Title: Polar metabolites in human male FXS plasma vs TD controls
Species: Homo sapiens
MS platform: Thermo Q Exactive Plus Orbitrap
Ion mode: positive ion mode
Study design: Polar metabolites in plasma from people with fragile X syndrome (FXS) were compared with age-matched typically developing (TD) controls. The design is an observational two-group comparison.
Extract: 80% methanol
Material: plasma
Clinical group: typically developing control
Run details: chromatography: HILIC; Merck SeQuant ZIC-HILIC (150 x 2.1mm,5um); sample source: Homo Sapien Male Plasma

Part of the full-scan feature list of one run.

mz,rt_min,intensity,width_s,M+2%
123.055,6.52,3.0e6,6,-
100.076,6.52,1.6e6,14,-
82.066,6.52,7.0e5,11,-
70.066,6.54,2.8e6,6,-
90.092,6.54,1.2e6,17,-
143.081,6.54,7.3e5,17,-
127.087,6.57,1.2e6,23,-
116.071,6.59,1.4e8,6,-
113.108,6.61,6.8e6,24,-
114.066,6.61,1.8e6,10,-
147.113,6.64,3.2e6,21,-
90.092,6.66,2.2e6,17,-
70.066,6.68,2.8e7,7,-
116.071,6.71,4.2e8,14,-
117.074,6.71,2.5e7,16,-
203.139,6.71,1.2e6,14,-
157.097,6.71,9.3e5,20,-
121.087,6.73,4.3e6,13,-
70.066,6.76,2.8e7,9,-
234.077,6.76,2.8e6,37,5
117.068,6.76,1.6e6,14,-
116.065,6.76,1.1e6,14,-
189.123,6.76,7.5e5,14,-
91.055,6.76,7.4e5,20,-
250.051,6.78,2.5e6,24,-
116.074,6.78,2.0e6,16,-
205.118,6.78,1.4e6,18,-
147.044,6.80,1.1e6,10,-
119.049,6.80,9.6e5,16,-
182.081,6.83,1.2e7,16,-
74.097,6.83,6.6e6,20,-
136.076,6.83,4.6e6,16,-
165.054,6.83,4.0e6,16,-
123.044,6.83,1.8e6,16,-
241.154,6.83,7.4e5,16,-
138.102,6.90,4.1e6,31,-
86.097,6.90,2.0e6,34,-
140.118,6.90,2.0e6,16,-
129.102,6.90,1.5e6,26,-
126.103,6.90,1.4e6,20,-
90.092,6.90,1.3e6,64,-
119.090,6.90,1.3e6,19,-
115.087,6.90,1.2e6,13,-
88.076,6.92,8.9e6,21,-
104.118,6.92,2.7e6,31,-
249.108,6.92,1.3e6,34,-
105.102,6.95,7.9e6,20,-
123.055,6.97,3.0e6,24,-
111.092,6.97,1.2e6,57,-
123.040,6.97,7.8e5,93,-
233.124,6.97,6.7e5,13,-
229.154,6.99,8.9e6,13,-
138.102,6.99,3.6e6,14,-
162.105,7.06,5.5e6,11,-
162.103,7.06,1.9e6,14,-
162.094,7.06,1.5e6,7,-
162.117,7.09,4.0e6,20,-
162.123,7.09,1.1e6,14,-
162.178,7.09,9.3e5,10,-
103.039,7.11,1.3e6,14,-
162.112,7.14,8.2e8,16,1
160.133,7.14,2.0e7,13,7
88.076,7.14,7.3e6,9,-
163.109,7.14,2.9e6,14,-
102.092,7.14,2.4e6,16,-
146.117,7.16,1.8e7,10,-
105.102,7.16,5.4e6,24,-
140.118,7.16,1.8e6,23,-
144.102,7.18,1.6e6,9,-
116.071,7.21,2.5e6,33,-
129.066,7.21,7.2e5,16,-
175.108,7.23,2.1e6,11,-
139.123,7.23,1.0e6,204,-
166.053,7.23,9.8e5,11,-
200.103,7.25,8.0e5,20,-
104.071,7.30,3.0e6,14,-
259.092,7.37,1.1e6,11,-
168.069,7.37,1.1e6,14,-
118.086,7.40,2.1e7,74,-
191.102,7.40,9.6e6,13,1
123.055,7.40,4.7e6,50,-
113.107,7.40,3.7e6,30,-
194.102,7.40,3.6e6,46,-
276.144,7.40,1.8e6,10,-
131.118,7.40,1.4e6,47,-
111.092,7.40,1.3e6,64,-
252.144,7.40,7.5e5,140,-
235.092,7.42,2.0e7,14,1
168.077,7.44,7.7e5,11,-
203.139,7.44,7.5e5,14,-
212.095,7.47,3.5e7,21,1
122.081,7.47,9.0e6,53,-
262.128,7.47,7.7e5,11,-
90.055,7.56,1.1e6,16,-
214.091,7.59,1.6e6,21,-
188.103,7.59,1.5e6,16,-
189.123,7.59,7.5e5,14,-
252.107,7.61,2.0e6,9,-
282.118,7.61,1.7e6,11,-
134.081,7.61,7.4e5,14,-
